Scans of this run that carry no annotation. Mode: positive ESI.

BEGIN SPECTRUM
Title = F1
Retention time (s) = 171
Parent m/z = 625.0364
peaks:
- 393.9730;34
- 413.9765;27
- 415.9744;33
- 455.9873;31
- 475.9922;27
- 477.9877;53
- 540.0068;151
- 541.0078;31
- 558.0134;47
- 622.0290;1000
- 623.0335;270
END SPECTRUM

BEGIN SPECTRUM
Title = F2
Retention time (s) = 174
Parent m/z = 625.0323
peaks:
- 331.9533;27
- 393.9713;50
- 415.9692;24
- 455.9898;33
- 475.9918;46
- 477.9919;75
- 540.0060;178
- 541.0109;31
- 558.0159;64
- 622.0302;1000
- 623.0327;305
END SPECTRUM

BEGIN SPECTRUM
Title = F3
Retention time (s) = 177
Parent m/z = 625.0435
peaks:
- 287.9484;25
- 289.9494;29
- 393.9720;40
- 413.9749;37
- 455.9834;39
- 475.9953;34
- 477.9891;69
- 539.9274;26
- 540.0057;157
- 541.0126;41
- 558.0095;52
- 622.0347;1000
- 622.9379;70
- 623.0399;297
END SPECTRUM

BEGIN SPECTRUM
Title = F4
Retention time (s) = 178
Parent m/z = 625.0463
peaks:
- 393.9743;41
- 455.9887;28
- 476.0002;33
- 477.9941;55
- 540.0135;156
- 541.0148;38
- 558.0252;44
- 622.0354;1000
- 623.0368;257
END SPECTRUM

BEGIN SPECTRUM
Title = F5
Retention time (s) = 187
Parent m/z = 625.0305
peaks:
- 331.9607;23
- 393.9753;45
- 413.9667;20
- 415.9794;38
- 455.9978;34
- 476.0077;32
- 478.0009;56
- 540.0137;138
- 541.0247;26
- 558.0223;48
- 622.0410;1000
- 623.0449;309
END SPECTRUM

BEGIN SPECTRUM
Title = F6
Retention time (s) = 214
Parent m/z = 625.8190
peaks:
- 540.0093;53
- 541.0322;20
- 622.0364;763
- 622.9243;34
- 623.0350;1000
- 623.9421;27
- 624.0341;244
END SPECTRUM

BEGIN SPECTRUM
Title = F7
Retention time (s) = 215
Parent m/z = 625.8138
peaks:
- 478.9810;23
- 540.0120;33
- 541.0213;28
- 622.0315;556
- 623.0378;1000
- 624.0397;160
END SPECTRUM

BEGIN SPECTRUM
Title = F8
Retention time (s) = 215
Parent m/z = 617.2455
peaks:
- 115.0819;59
- 145.0307;206
- 177.0185;85
- 177.0564;1000
- 178.0584;55
- 185.0771;63
- 206.0993;58
- 239.0884;54
- 265.1561;69
- 415.9586;71
- 441.1976;90
- 477.9943;86
- 480.2200;57
- 540.0194;190
END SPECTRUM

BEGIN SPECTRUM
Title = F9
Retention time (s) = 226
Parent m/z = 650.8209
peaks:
- 140.0667;119
- 185.0923;243
- 187.1037;157
- 203.0978;958
- 204.1008;115
- 213.0867;101
- 227.0974;89
- 231.0952;897
- 245.0685;93
- 328.1091;141
- 346.0714;109
- 346.1214;1000
- 347.1251;279
- 417.1983;198
END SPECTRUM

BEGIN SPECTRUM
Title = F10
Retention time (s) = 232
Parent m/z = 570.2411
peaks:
- 84.0797;52
- 129.1022;136
- 147.9976;285
- 173.1266;54
- 199.1025;64
- 208.0578;61
- 266.1522;55
- 453.1542;52
- 500.2443;51
- 517.2147;68
- 535.2328;68
- 547.3240;53
- 552.2202;154
- 570.2386;1000
END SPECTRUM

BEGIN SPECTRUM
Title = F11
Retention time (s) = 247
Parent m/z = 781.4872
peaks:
- 335.2370;102
- 337.2494;157
- 460.2523;157
- 462.2634;450
- 463.2740;80
- 478.2607;149
- 480.2752;1000
- 481.2796;197
- 482.2789;78
- 494.2548;96
- 496.2611;79
- 497.2652;73
- 498.2881;112
- 538.2842;82
END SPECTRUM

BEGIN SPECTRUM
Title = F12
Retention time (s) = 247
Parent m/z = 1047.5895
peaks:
- 462.2672;146
- 463.2697;100
- 478.2689;133
- 480.2769;1000
- 481.2819;415
- 482.2760;167
- 494.2550;77
- 496.2689;250
- 498.2855;92
- 514.2863;193
- 515.2863;78
- 516.2947;156
- 532.2997;89
- 538.2788;148
END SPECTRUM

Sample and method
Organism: Mus musculus
Acquired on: maXis
Preparation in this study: Frozen tissue extracted with methanol-water (7:3), sulfadimethoxine internal standard; reverse phase C18 LC, ESI positive, maXis Impact HD QTOF.
Treatment: gavage of Tyrosocholic acid
Extract: methanol-water (7:3)
Background: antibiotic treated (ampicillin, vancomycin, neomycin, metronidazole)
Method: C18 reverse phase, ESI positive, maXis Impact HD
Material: gall bladder
Health: healthy
Data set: Antibiotic Mice All Tissue
Tags: Antibiotics, Bile Acids, Mice tissue
